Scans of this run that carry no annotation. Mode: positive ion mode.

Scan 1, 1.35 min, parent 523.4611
520.341|100%; 184.073|42%; 502.332|12%; 523.456|5%; 337.272|3%

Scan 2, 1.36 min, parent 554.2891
413.270|100%; 544.341|79%; 554.288|62%; 184.072|15%; 526.329|5%; 520.341|2%

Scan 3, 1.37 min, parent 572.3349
572.336|100%; 184.073|74%; 570.357|41%; 413.268|10%; 554.289|9%; 544.337|4%; 552.346|2%; 570.470|2%

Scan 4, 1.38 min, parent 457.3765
430.401|100%; 457.372|32%; 59.062|30%; 396.988|16%; 430.352|13%; 399.257|7%; 430.327|6%; 393.019|6%; 195.041|4%; 337.219|3%

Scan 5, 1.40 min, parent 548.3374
389.269|100%; 530.289|82%; 548.339|36%; 184.073|24%; 508.334|8%; 530.240|5%; 203.181|3%; 269.224|3%; 531.372|3%; 508.359|3%

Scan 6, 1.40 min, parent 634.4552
634.454|100%; 530.290|21%; 389.270|21%; 617.179|20%; 617.426|18%; 548.337|18%; 184.072|10%; 548.402|6%; 291.232|5%; 572.181|4%

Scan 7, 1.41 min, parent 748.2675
630.192|100%; 634.453|64%; 617.178|17%; 617.429|13%; 688.245|12%; 634.183|11%; 748.269|6%; 634.373|6%; 530.291|5%; 389.271|4%

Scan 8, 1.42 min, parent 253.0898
195.036|100%; 59.063|48%; 116.968|43%; 134.978|3%; 253.088|3%; 152.988|3%

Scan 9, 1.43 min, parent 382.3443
59.063|100%; 382.344|67%; 354.340|44%; 372.351|33%; 307.262|20%; 324.290|19%; 355.324|13%; 319.297|12%; 337.310|11%; 336.333|10%

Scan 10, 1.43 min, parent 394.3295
394.331|100%; 382.345|97%; 372.348|37%; 354.337|37%; 324.290|27%; 336.327|15%; 319.302|15%; 307.268|14%; 355.325|12%; 293.005|11%

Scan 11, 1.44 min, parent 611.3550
496.341|100%; 387.289|87%; 528.310|39%; 184.072|34%; 611.357|26%; 478.325|13%; 528.387|8%; 478.287|4%; 496.279|3%; 394.322|3%

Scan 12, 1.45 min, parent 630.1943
630.193|100%; 496.340|27%; 387.289|16%; 611.357|14%; 528.309|10%; 571.185|7%; 184.072|5%; 557.163|5%; 478.324|4%; 611.437|3%

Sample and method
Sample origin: Rattus norvegicus
Preparation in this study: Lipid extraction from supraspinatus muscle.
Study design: Rats received bilateral rotator cuff tears of the supraspinatus muscle. Muscle lipidomes were profiled at 0, 10, 30 and 60 days after surgery to follow changes over time.
Setting: right shoulder
Health: rotator cuff tear
Material: supraspinatus muscle
Time: 30 days after surgery
Project: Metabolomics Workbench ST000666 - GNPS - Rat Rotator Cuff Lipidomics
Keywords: Metabolomics Workbench, ST000666, MS analysis
